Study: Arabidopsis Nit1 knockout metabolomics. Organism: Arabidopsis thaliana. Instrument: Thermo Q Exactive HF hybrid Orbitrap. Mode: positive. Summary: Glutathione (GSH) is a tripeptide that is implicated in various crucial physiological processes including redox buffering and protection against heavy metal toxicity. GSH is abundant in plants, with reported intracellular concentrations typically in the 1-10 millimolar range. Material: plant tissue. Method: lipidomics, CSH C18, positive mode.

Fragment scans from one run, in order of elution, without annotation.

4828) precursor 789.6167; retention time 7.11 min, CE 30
# MZ;Int.
87.7313;34
87.7381;14
184.0743;6
197.3941;11
304.2120;9
789.6162;999

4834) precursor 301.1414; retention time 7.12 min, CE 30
# MZ;Int.
106.0651;12
301.1425;999

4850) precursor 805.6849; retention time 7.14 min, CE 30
# MZ;Int.
787.5942;11
805.6864;999

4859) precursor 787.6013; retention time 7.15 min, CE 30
# MZ;Int.
184.0739;15
196.8900;12
196.9133;7
214.8403;7
787.6011;999

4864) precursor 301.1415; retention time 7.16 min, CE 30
# MZ;Int.
301.1426;999

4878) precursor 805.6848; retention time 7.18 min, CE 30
# MZ;Int.
213.2381;15
787.5970;8
805.6857;999

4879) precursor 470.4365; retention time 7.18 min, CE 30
# MZ;Int.
470.2763;7
470.4359;999

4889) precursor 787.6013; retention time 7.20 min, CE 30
# MZ;Int.
184.0737;15
196.8904;13
214.8507;8
787.6010;999

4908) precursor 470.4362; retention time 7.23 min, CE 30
# MZ;Int.
470.4359;999

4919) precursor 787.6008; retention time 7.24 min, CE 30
# MZ;Int.
184.0739;16
196.8908;11
196.9100;6
218.1039;5
787.6008;999

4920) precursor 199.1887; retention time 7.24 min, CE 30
# MZ;Int.
74.0966;14
100.0755;8
199.1889;999

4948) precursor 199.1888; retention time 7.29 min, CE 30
# MZ;Int.
74.0966;17
100.0758;7
199.1890;999

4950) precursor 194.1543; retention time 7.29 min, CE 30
# MZ;Int.
98.0601;14
104.0707;19
135.0445;26
194.1543;999

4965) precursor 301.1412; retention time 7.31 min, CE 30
# MZ;Int.
106.0654;9
301.1426;999

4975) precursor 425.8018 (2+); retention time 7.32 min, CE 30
# MZ;Int.
81.0699;32
86.0966;98
95.0855;38
125.0001;46
184.0736;999
185.0768;29
331.2633;84
387.2905;92
425.8009;74
667.5305;94

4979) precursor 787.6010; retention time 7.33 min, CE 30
# MZ;Int.
184.0731;17
196.8902;11
787.6010;999

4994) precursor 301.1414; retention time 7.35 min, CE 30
# MZ;Int.
106.0653;6
301.1425;999

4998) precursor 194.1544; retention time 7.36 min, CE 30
# MZ;Int.
98.0602;13
104.0708;33
129.0734;14
135.0444;30
194.1542;999

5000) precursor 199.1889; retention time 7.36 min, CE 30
# MZ;Int.
74.0968;15
83.0857;7
100.0759;7
199.1890;999

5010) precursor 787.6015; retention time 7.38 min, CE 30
# MZ;Int.
184.0730;10
196.8899;11
196.9127;5
787.6010;999

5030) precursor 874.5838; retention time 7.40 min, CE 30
# MZ;Int.
534.2583;298
535.2614;450
536.2642;255
593.2734;188
594.2776;679
595.2813;999
596.2852;580
694.6628;322
712.6735;121
874.5834;565

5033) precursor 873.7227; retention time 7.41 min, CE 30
# MZ;Int.
262.2529;70
460.2216;86
461.2273;84
533.2551;213
534.2582;570
535.2612;455
593.2736;428
594.2781;999
595.2821;726
693.6592;173

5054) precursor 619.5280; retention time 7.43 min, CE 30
# MZ;Int.
154.8743;10
619.5276;999

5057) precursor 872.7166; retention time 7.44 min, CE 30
# MZ;Int.
459.2182;42
460.2223;73
461.2304;37
520.2440;24
533.2549;340
534.2582;514
592.2686;191
593.2742;877
594.2791;999
692.6538;23

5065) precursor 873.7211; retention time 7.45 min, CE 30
# MZ;Int.
460.2228;92
461.2270;84
462.2350;47
533.2549;215
534.2584;549
535.2613;460
592.2682;68
593.2736;456
594.2782;999
595.2822;737

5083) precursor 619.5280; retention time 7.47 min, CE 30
# MZ;Int.
154.8748;10
619.5275;999

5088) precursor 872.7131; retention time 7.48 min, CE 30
# MZ;Int.
459.2179;39
460.2222;68
461.2310;33
462.2371;23
520.2436;24
533.2551;303
534.2583;460
592.2686;158
593.2747;822
594.2792;999

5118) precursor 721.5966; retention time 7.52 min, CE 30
# MZ;Int.
623.4990;5
721.5961;999

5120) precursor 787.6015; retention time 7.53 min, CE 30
# MZ;Int.
184.0736;24
196.8911;12
196.9123;6
787.6009;999

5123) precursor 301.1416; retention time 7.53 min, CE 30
# MZ;Int.
106.0649;6
301.1424;999

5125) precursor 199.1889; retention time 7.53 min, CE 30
# MZ;Int.
74.0968;13
199.1889;999

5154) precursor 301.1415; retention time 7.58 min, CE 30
# MZ;Int.
218.0965;6
301.1424;999

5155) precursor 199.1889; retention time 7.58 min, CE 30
# MZ;Int.
74.0966;15
100.0759;7
199.1889;999

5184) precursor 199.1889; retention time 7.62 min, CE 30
# MZ;Int.
74.0966;16
100.0760;7
199.1889;999

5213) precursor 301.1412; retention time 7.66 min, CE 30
# MZ;Int.
81.0696;8
106.0653;14
149.1340;8
163.1492;7
301.1447;999

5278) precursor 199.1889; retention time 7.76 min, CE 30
# MZ;Int.
74.0966;12
199.1890;999

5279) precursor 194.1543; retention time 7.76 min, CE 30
# MZ;Int.
98.0602;14
104.0707;38
129.0727;14
135.0441;21
194.1542;999

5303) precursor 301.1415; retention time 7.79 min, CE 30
# MZ;Int.
106.0643;7
301.1422;999

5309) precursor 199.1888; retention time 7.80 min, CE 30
# MZ;Int.
74.0964;13
100.0757;9
199.1888;999

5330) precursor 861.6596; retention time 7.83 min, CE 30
# MZ;Int.
465.2823;30
861.6583;999

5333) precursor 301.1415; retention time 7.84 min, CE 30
# MZ;Int.
301.1424;999

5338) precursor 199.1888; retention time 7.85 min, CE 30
# MZ;Int.
74.0965;16
100.0756;9
199.1889;999

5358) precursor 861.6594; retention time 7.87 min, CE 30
# MZ;Int.
465.2826;45
861.6586;999

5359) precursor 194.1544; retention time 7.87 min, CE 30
# MZ;Int.
98.0601;12
104.0709;45
129.0731;20
135.0443;30
194.1542;999

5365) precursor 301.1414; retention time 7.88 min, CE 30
# MZ;Int.
106.0652;17
219.2051;6
245.0824;6
301.1434;999

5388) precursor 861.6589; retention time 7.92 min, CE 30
# MZ;Int.
465.2827;44
861.6589;999

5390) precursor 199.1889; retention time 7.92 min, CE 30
# MZ;Int.
74.0965;15
199.1890;999

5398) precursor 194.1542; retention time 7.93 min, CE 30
# MZ;Int.
98.0602;11
104.0709;41
129.0730;17
135.0440;30
194.1542;999

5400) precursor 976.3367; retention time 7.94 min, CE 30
# MZ;Int.
88.1122;999

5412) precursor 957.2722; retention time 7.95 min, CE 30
# MZ;Int.
217.9871;999
383.2392;262
710.6437;279
852.0638;276

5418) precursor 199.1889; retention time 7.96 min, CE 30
# MZ;Int.
74.0965;15
80.9480;7
100.0759;7
199.1889;999

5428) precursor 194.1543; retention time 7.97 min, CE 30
# MZ;Int.
98.0605;13
104.0709;33
129.0730;15
135.0443;25
194.1542;999

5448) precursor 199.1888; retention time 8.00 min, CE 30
# MZ;Int.
74.0967;13
80.9480;6
100.0756;7
199.1890;999

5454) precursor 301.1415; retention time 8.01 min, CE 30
# MZ;Int.
301.1421;999

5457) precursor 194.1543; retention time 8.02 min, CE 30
# MZ;Int.
98.0599;13
104.0709;40
129.0734;14
135.0444;23
194.1542;999

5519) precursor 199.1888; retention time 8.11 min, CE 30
# MZ;Int.
74.0966;14
199.1890;999

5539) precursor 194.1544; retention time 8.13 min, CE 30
# MZ;Int.
98.0601;11
104.0708;32
129.0730;15
135.0439;24
194.1542;999

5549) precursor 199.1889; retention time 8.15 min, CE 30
# MZ;Int.
74.0966;14
83.0857;7
100.0755;6
199.1890;999

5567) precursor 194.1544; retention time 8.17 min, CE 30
# MZ;Int.
98.0600;14
104.0708;29
129.0731;15
135.0442;26
194.1542;999

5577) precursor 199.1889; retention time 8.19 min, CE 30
# MZ;Int.
74.0965;13
80.9481;6
100.0758;6
199.1890;999

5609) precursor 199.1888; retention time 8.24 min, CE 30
# MZ;Int.
74.0965;14
100.0756;6
199.1889;999

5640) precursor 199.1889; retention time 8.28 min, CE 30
# MZ;Int.
74.0966;16
199.1890;999

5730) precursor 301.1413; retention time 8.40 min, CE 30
# MZ;Int.
106.0660;10
301.1427;999

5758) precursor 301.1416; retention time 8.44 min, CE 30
# MZ;Int.
106.0653;6
301.1422;999

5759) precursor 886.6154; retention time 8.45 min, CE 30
# MZ;Int.
98.5083;35
98.5164;14
221.6420;13
282.0937;6
886.6146;999

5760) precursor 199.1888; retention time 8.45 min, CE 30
# MZ;Int.
74.0966;16
199.1889;999

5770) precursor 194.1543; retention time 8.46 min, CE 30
# MZ;Int.
98.0602;13
104.0707;24
129.0732;11
135.0441;23
194.1542;999

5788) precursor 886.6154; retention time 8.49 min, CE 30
# MZ;Int.
282.0930;5
886.6145;999

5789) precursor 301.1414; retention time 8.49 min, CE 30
# MZ;Int.
106.0654;6
301.1423;999

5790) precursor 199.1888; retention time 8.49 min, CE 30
# MZ;Int.
74.0966;14
83.0855;7
199.1889;999

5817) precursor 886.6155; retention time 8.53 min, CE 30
# MZ;Int.
215.2481;8
886.6148;999

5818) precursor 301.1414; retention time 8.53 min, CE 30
# MZ;Int.
301.1422;999

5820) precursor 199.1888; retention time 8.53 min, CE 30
# MZ;Int.
74.0966;13
80.9480;8
199.1889;999

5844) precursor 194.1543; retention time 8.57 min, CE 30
# MZ;Int.
98.0603;13
104.0708;46
129.0730;19
135.0443;24
194.1542;999

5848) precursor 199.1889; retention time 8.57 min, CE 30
# MZ;Int.
74.0965;13
100.0759;7
199.1890;999

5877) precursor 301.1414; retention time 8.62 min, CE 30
# MZ;Int.
106.0648;5
301.1425;999

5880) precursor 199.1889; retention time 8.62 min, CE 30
# MZ;Int.
74.0966;14
80.9477;6
100.0758;8
199.1889;999

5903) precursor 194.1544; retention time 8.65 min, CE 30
# MZ;Int.
98.0598;12
104.0708;30
129.0735;16
135.0442;23
194.1542;999

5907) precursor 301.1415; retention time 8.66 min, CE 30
# MZ;Int.
218.0896;8
301.1423;999

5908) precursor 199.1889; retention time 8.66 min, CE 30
# MZ;Int.
74.0966;13
80.9480;8
83.0858;7
100.0757;7
199.1889;999

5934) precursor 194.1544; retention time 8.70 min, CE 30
# MZ;Int.
98.0600;11
104.0708;45
129.0733;22
135.0443;28
194.1542;999

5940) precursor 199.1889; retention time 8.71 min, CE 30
# MZ;Int.
74.0967;15
100.0756;7
199.1889;999

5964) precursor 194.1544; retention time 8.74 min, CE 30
# MZ;Int.
98.0601;11
104.0709;34
129.0730;17
135.0442;29
194.1542;999

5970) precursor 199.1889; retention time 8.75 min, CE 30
# MZ;Int.
74.0964;15
80.9475;6
84.0889;6
100.0755;6
199.1889;999

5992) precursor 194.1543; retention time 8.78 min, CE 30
# MZ;Int.
98.0599;15
104.0709;38
129.0734;15
135.0441;25
194.1541;999

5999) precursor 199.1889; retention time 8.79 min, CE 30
# MZ;Int.
74.0966;14
83.0855;6
199.1889;999

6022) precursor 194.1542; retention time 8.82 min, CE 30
# MZ;Int.
98.0605;15
104.0707;30
129.0734;16
135.0441;26
194.1543;999

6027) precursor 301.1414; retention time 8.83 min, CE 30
# MZ;Int.
218.1122;7
301.1422;999

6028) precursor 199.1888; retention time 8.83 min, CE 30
# MZ;Int.
74.0965;16
80.9476;6
100.0759;7
199.1889;999

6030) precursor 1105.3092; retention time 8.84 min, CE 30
# MZ;Int.
102.2609;564
103.5108;569
117.3086;505
144.7923;567
160.0761;730
219.1917;999
854.4040;629

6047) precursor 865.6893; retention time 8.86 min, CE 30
# MZ;Int.
469.3141;38
865.6900;999

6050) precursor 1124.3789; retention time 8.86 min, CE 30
# MZ;Int.
88.1122;999

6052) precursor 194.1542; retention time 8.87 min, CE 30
# MZ;Int.
98.0599;11
104.0708;30
129.0729;12
135.0442;27
194.1541;999

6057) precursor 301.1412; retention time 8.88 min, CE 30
# MZ;Int.
301.0613;8
301.1420;999

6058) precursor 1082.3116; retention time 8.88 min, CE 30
# MZ;Int.
304.2067;999
482.6794;285
607.2189;281

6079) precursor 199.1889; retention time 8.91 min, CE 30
# MZ;Int.
74.0965;15
100.0756;9
199.1889;999

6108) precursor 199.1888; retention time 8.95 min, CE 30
# MZ;Int.
74.0966;15
80.9480;10
100.0755;7
199.1889;999

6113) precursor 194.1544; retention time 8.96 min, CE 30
# MZ;Int.
98.0602;13
104.0707;36
129.0731;13
135.0444;25
194.1541;999

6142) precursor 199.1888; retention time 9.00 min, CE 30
# MZ;Int.
74.0967;13
80.9479;11
100.0756;7
199.1889;999

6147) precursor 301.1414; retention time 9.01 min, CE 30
# MZ;Int.
214.8505;18
301.1419;999

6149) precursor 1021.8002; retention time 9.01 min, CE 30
# MZ;Int.
113.5283;36
113.5381;13
255.4355;11
771.6095;15
1003.7864;13
1021.7994;999

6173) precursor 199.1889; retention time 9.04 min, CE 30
# MZ;Int.
74.0964;14
80.9479;11
199.1889;999

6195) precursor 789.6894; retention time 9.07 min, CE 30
# MZ;Int.
87.7394;34
87.7462;11
197.4126;12
789.6895;999

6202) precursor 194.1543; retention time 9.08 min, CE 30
# MZ;Int.
98.0601;16
104.0708;30
129.0730;11
135.0443;25
194.1542;999

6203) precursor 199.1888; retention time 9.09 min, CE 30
# MZ;Int.
74.0966;15
80.9480;7
199.1889;999

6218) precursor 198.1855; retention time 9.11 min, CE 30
# MZ;Int.
83.0857;10
97.1015;7
198.1856;999

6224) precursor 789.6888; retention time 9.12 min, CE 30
# MZ;Int.
87.7392;34
87.7461;14
197.4118;11
789.6891;999

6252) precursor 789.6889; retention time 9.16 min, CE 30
# MZ;Int.
87.7394;35
87.7462;13
197.4126;12
789.6895;999

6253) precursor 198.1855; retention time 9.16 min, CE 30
# MZ;Int.
83.0858;8
198.1856;999

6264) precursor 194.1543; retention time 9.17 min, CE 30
# MZ;Int.
98.0603;14
104.0708;33
129.0732;18
135.0443;23
194.1542;999

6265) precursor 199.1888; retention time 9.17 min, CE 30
# MZ;Int.
74.0965;14
100.0756;7
199.1889;999

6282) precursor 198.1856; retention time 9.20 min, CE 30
# MZ;Int.
83.0858;7
198.1856;999

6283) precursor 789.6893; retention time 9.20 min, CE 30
# MZ;Int.
87.7393;33
87.7461;13
197.4121;12
789.6893;999

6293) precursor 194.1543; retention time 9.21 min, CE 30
# MZ;Int.
98.0604;14
104.0708;27
129.0728;11
135.0443;28
194.1541;999

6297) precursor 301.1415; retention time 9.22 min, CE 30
# MZ;Int.
245.0774;5
301.1422;999

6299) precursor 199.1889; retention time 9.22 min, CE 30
# MZ;Int.
74.0966;19
80.9479;15
82.9450;7
83.0855;7
100.0761;7
199.1889;999

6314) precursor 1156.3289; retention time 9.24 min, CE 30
# MZ;Int.
84.2251;685
104.8429;623
175.4945;669
304.2078;999
314.6129;707
694.6861;783

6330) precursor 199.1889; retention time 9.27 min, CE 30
# MZ;Int.
74.0966;16
100.0757;9
199.1889;999
